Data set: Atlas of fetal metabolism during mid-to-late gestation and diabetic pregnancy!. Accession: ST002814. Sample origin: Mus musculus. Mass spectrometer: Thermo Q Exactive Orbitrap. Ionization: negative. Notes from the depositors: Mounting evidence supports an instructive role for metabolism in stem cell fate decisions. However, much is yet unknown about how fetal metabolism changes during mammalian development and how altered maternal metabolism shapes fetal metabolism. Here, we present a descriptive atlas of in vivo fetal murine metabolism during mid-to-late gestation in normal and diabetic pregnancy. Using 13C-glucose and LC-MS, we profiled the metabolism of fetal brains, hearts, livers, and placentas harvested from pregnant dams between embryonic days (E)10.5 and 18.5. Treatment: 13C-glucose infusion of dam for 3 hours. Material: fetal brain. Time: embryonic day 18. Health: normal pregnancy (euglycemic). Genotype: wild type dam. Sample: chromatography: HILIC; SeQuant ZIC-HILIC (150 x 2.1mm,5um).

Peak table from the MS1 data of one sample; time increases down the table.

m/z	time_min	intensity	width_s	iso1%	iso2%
92.0235	22.36	1.3e4	110	-	-
268.9182	22.36	1.2e4	134	-	-
100.0021	22.36	1.0e4	171	-	-
182.9864	22.42	6.0e4	44	-	-
168.9590	22.42	3.9e4	159	-	-
115.0493	22.42	1.0e4	206	-	-
176.9338	22.48	4.5e4	158	-	-
189.0760	22.48	9.1e3	24	-	-
155.0440	22.48	8.7e3	44	-	-
123.0179	22.53	1.4e4	140	-	-
114.9496	22.59	4.4e4	199	-	-
290.0147	22.59	2.0e4	148	-	-
214.9317	22.59	1.9e4	148	-	-
184.9348	22.59	1.4e4	13	-	-
96.9581	22.59	1.2e4	209	-	-
245.9755	22.59	1.2e4	193	-	-
174.9722	22.59	1.1e4	44	-	-
120.9944	22.59	1.0e4	168	-	-
334.0402	22.59	1.0e4	117	-	-
198.9156	22.59	8.9e3	126	-	-
440.0033	22.59	8.9e3	78	-	-
156.9409	22.64	1.8e5	162	-	-
140.9634	22.64	1.4e5	162	12	-
180.9560	22.64	1.2e5	162	14	-
222.9130	22.64	1.0e5	162	-	-
74.9920	22.64	7.9e4	189	-	-
246.9278	22.64	7.2e4	165	-	-
83.0232	22.64	5.2e4	92	-	-
134.9589	22.64	4.5e4	172	-	-
268.0691	22.64	3.5e4	155	-	-
148.0495	22.64	3.4e4	92	-	-
148.9597	22.64	3.1e4	151	-	-
280.9034	22.64	2.8e4	154	-	-
158.9739	22.64	2.7e4	165	-	-
132.9822	22.64	2.6e4	144	-	-
113.0336	22.64	2.4e4	102	-	-
107.0231	22.64	2.4e4	65	-	-
188.9524	22.64	2.1e4	148	-	-
256.8886	22.64	1.9e4	127	-	-
305.9918	22.64	1.9e4	141	-	-
97.0388	22.64	1.9e4	130	-	-
95.0231	22.64	1.9e4	68	-	-
108.0183	22.64	1.8e4	78	-	-
238.9466	22.64	1.8e4	148	-	-
110.0339	22.64	1.7e4	102	-	-
152.0443	22.64	1.7e4	92	-	-
99.0180	22.64	1.6e4	106	-	-
140.0444	22.64	1.4e4	89	-	-
82.0280	22.64	1.4e4	154	-	-
248.9255	22.64	1.4e4	151	-	-
124.0383	22.64	1.2e4	233	-	-
152.9690	22.64	1.1e4	151	-	-
174.9391	22.64	8.7e3	51	-	-
106.0391	22.70	1.0e5	116	-	-
109.0387	22.70	9.0e4	99	-	-
136.0495	22.70	5.1e4	99	-	-
125.0335	22.70	4.4e4	78	-	-
162.9583	22.70	4.3e4	169	-	-
122.0339	22.70	3.6e4	37	-	-
262.9053	22.70	3.1e4	137	-	-
134.0338	22.70	2.9e4	78	-	-
328.8757	22.70	2.5e4	176	-	-
132.0546	22.70	2.5e4	106	-	-
312.8994	22.70	2.2e4	165	-	-
166.0595	22.70	2.1e4	160	-	-
163.0603	22.70	2.0e4	112	-	-
114.0176	22.70	2.0e4	171	-	-
124.0496	22.70	1.9e4	61	-	-
175.0602	22.70	1.8e4	103	-	-
306.8949	22.70	1.8e4	162	-	-
107.0343	22.70	1.7e4	51	-	-
138.0288	22.70	1.6e4	57	-	-
164.0445	22.70	1.5e4	71	-	-
91.0282	22.70	1.5e4	109	-	-
105.0438	22.70	1.4e4	71	-	-
284.0464	22.70	1.4e4	151	-	-
139.0491	22.70	1.4e4	71	-	-
150.0650	22.70	1.3e4	109	-	-
138.0651	22.70	1.3e4	44	-	-
162.0652	22.70	1.2e4	85	-	-
288.8845	22.70	1.2e4	162	-	-
240.0203	22.70	1.1e4	141	-	-
346.8741	22.70	1.1e4	148	-	-
150.9359	22.70	1.0e4	134	-	-
411.9549	22.70	1.0e4	44	-	-
118.0391	22.70	9.7e3	117	-	-
371.9626	22.70	9.5e3	144	-	-
116.9378	22.70	9.2e3	164	-	-
188.9372	22.76	1.5e5	182	-	-
228.9299	22.76	1.0e5	179	-	-
182.9341	22.76	8.5e4	20	-	-
206.9476	22.76	6.5e4	182	-	-
294.9012	22.76	3.3e4	171	-	-
377.9799	22.76	2.7e4	34	-	-
334.8926	22.76	2.0e4	37	-	-
94.9682	22.76	1.9e4	44	-	-
327.9824	22.76	1.3e4	69	-	-
130.0395	22.76	1.0e4	123	-	-
272.9203	22.76	1.0e4	40	-	-
350.8669	22.76	9.6e3	47	-	-
